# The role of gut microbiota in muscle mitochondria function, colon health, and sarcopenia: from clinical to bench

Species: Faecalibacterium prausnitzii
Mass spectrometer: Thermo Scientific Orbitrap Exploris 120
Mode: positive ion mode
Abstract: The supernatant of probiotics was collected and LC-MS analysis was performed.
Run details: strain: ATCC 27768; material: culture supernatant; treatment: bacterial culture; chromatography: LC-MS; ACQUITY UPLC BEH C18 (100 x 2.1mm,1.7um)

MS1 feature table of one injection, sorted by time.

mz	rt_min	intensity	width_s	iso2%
1058.9	4.68	1.5e6	3	-
471.2	4.68	1.5e6	3	-
1059.4	4.68	1.4e6	3	-
387.7	4.68	8.7e5	3	-
334.7	4.68	6.4e5	3	-
528.2	4.68	4.6e5	3	-
366.2	4.68	3.5e5	3	-
1050.4	4.68	3.3e5	3	-
924.4	4.68	3.2e5	3	-
582.2	4.69	3.6e5	3	-
388.2	4.69	3.4e5	4	-
558.3	4.69	3.1e5	5	-
986.8	4.69	2.6e5	3	-
476.3	4.69	2.5e5	3	-
987.3	4.69	2.2e5	4	-
517.3	4.71	1.5e6	3	-
259.2	4.71	9.0e5	3	-
707.2	4.71	8.6e5	5	-
475.8	4.71	6.2e5	3	-
1031.4	4.71	4.3e5	3	-
272.2	4.71	4.0e5	3	-
1031.9	4.71	3.9e5	3	-
259.7	4.71	2.4e5	3	-
570.8	4.71	2.3e5	5	-
803.0	4.72	4.6e5	3	-
967.9	4.72	4.3e5	3	-
967.4	4.72	4.2e5	3	-
1099.4	4.72	4.1e5	3	-
730.3	4.72	4.1e5	3	-
1098.9	4.72	3.9e5	4	-
711.7	4.72	3.7e5	3	-
711.3	4.72	3.5e5	3	-
730.0	4.72	3.4e5	3	-
803.4	4.72	3.0e5	3	-
496.3	4.72	2.7e5	4	-
802.7	4.72	2.6e5	3	-
823.4	4.72	2.5e5	3	-
702.3	4.72	2.2e5	5	-
446.7	4.72	2.2e5	3	-
694.3	4.73	5.4e5	3	-
694.1	4.73	5.0e5	3	-
694.5	4.73	4.0e5	3	-
694.7	4.73	3.4e5	3	-
555.7	4.73	3.3e5	3	-
555.9	4.73	2.8e5	3	-
632.9	4.73	2.3e5	3	-
133.1	4.74	3.1e6	6	-
714.6	4.74	1.0e6	3	-
714.8	4.74	8.3e5	3	-
115.1	4.74	6.6e5	12	-
714.3	4.74	6.0e5	3	-
715.1	4.74	5.4e5	3	-
597.3	4.74	4.0e5	3	-
291.2	4.74	4.0e5	3	-
597.8	4.74	3.4e5	3	-
415.2	4.74	3.3e5	3	-
375.2	4.74	2.5e5	3	-
175.1	4.75	3.1e6	3	-
278.2	4.75	5.5e5	4	-
250.2	4.75	4.8e5	7	-
289.1	4.75	3.3e5	5	-
229.6	4.75	2.5e5	2	-
437.2	4.75	2.2e5	3	-
443.2	4.76	2.0e6	4	-
497.9	4.76	1.0e6	3	-
667.3	4.76	7.0e5	2	-
540.3	4.76	3.9e5	3	-
515.3	4.76	3.5e5	3	-
667.8	4.76	3.4e5	2	-
718.9	4.76	3.0e5	3	-
473.2	4.76	2.9e5	2	-
540.8	4.76	2.5e5	3	-
726.4	4.76	2.3e5	3	-
498.3	4.77	9.3e5	3	-
264.2	4.77	8.5e5	8	-
498.6	4.77	5.4e5	3	-
640.3	4.77	3.9e5	3	-
489.8	4.77	3.2e5	3	-
319.1	4.78	2.7e6	4	-
238.2	4.78	1.4e6	7	-
251.1	4.78	8.9e5	5	-
268.2	4.78	8.0e5	7	-
308.2	4.78	5.6e5	5	-
228.1	4.78	4.5e5	4	-
677.6	4.78	2.7e5	3	-
501.3	4.78	2.5e5	5	-
523.3	4.80	3.1e6	5	-
197.1	4.80	1.4e6	6	-
795.4	4.80	6.8e5	5	-
298.2	4.80	4.6e5	5	-
764.0	4.80	3.9e5	5	-
697.4	4.81	1.3e6	4	-
188.1	4.81	1.2e6	4	-
112.1	4.81	8.2e5	7	-
621.3	4.81	7.9e5	5	-
219.1	4.81	6.9e5	5	-
969.5	4.81	5.1e5	3	-
871.6	4.81	3.8e5	3	-
615.3	4.81	2.2e5	5	-
157.1	4.82	2.2e6	8	-
292.2	4.82	1.0e6	5	-
545.3	4.82	3.8e5	4	-
372.2	4.82	3.7e5	12	-
371.2	4.83	8.1e5	6	-
307.7	4.83	7.5e5	3	-
70.1	4.83	5.4e5	9	-
488.3	4.83	4.8e5	3	-
224.1	4.83	3.4e5	8	-
328.2	4.84	5.3e5	5	-
253.1	4.84	4.2e5	7	-
239.1	4.85	4.0e5	6	-
484.8	4.85	3.6e5	7	-
159.1	4.85	3.4e5	7	-
101.1	4.86	5.2e5	3	-
218.2	4.86	4.3e5	8	-
252.1	4.87	2.3e6	6	-
174.1	4.87	1.0e6	3	-
358.2	4.88	9.2e5	5	-
293.2	4.88	3.7e5	7	-
513.3	4.88	3.0e5	5	-
169.1	4.90	9.5e5	7	-
344.2	4.90	4.1e5	3	-
303.2	4.90	2.8e5	11	-
491.8	4.91	1.7e6	7	-
369.7	4.91	8.3e5	3	-
492.3	4.91	8.2e5	10	-
418.2	4.91	6.7e5	3	-
184.1	4.91	4.5e5	8	-
289.7	4.91	2.9e5	4	-
418.7	4.91	2.4e5	3	-
287.7	4.91	2.2e5	4	-
497.9	4.92	8.9e5	3	-
301.7	4.92	4.5e5	3	-
745.9	4.92	3.8e5	2	-
405.2	4.92	3.6e5	3	-
212.2	4.92	2.9e5	7	-
208.6	4.93	5.3e5	3	-
477.8	4.93	4.9e5	5	-
555.8	4.93	2.9e5	6	-
449.3	4.93	2.3e5	6	-
310.2	4.93	2.3e5	11	-
316.2	4.93	2.2e5	9	-
321.2	4.94	7.1e5	3	-
285.7	4.94	6.0e5	4	-
285.2	4.94	5.3e5	19	-
165.6	4.94	2.8e5	7	-
321.7	4.94	2.6e5	4	-
284.2	4.95	2.7e5	12	-
278.7	4.96	7.4e5	4	-
228.6	4.96	3.4e5	3	-
317.2	4.96	2.8e5	3	-
185.1	4.97	1.1e6	5	-
260.2	4.97	7.6e5	8	-
327.2	4.97	5.1e5	3	-
345.2	4.97	4.3e5	4	-
243.1	4.98	1.8e6	3	-
257.1	4.98	1.2e6	4	-
485.3	4.98	5.9e5	3	-
180.1	4.98	3.7e5	3	-
216.6	4.98	3.5e5	5	-
331.2	4.98	3.2e5	5	-
351.7	4.98	2.8e5	4	-
393.2	4.98	2.2e5	3	-
161.1	5.00	3.3e6	5	-
214.6	5.00	7.7e5	4	-
256.2	5.00	7.3e5	4	-
511.3	5.00	4.7e5	3	-
428.3	5.00	4.7e5	4	-
272.2	5.00	3.8e5	8	-
243.6	5.00	3.6e5	3	-
270.7	5.01	1.1e6	3	-
386.2	5.01	1.0e6	3	-
128.1	5.01	4.6e5	32	-
286.7	5.01	2.8e5	3	-
144.1	5.01	2.7e5	5	-
414.2	5.02	2.1e6	4	-
207.6	5.02	1.8e6	4	-
341.2	5.02	1.6e6	7	-
301.7	5.02	9.9e5	4	-
208.1	5.02	4.4e5	4	-
302.2	5.02	3.7e5	4	-
199.6	5.02	3.3e5	5	-
284.7	5.02	2.3e5	4	-
349.2	5.03	1.1e6	7	-
187.1	5.03	6.7e5	5	-
333.2	5.03	5.7e5	3	-
233.6	5.03	5.3e5	6	-
459.7	5.03	4.9e5	3	-
251.2	5.03	4.1e5	15	-
273.7	5.03	3.4e5	3	-
460.2	5.03	2.6e5	3	-
221.6	5.04	1.5e6	5	-
236.1	5.04	7.3e5	5	-
349.7	5.04	4.8e5	7	-
387.2	5.04	2.3e5	3	-
265.1	5.05	2.5e5	5	-
250.1	5.06	7.3e5	5	-
369.7	5.06	7.3e5	5	-
338.2	5.06	4.3e5	22	-
271.7	5.06	2.9e5	5	-
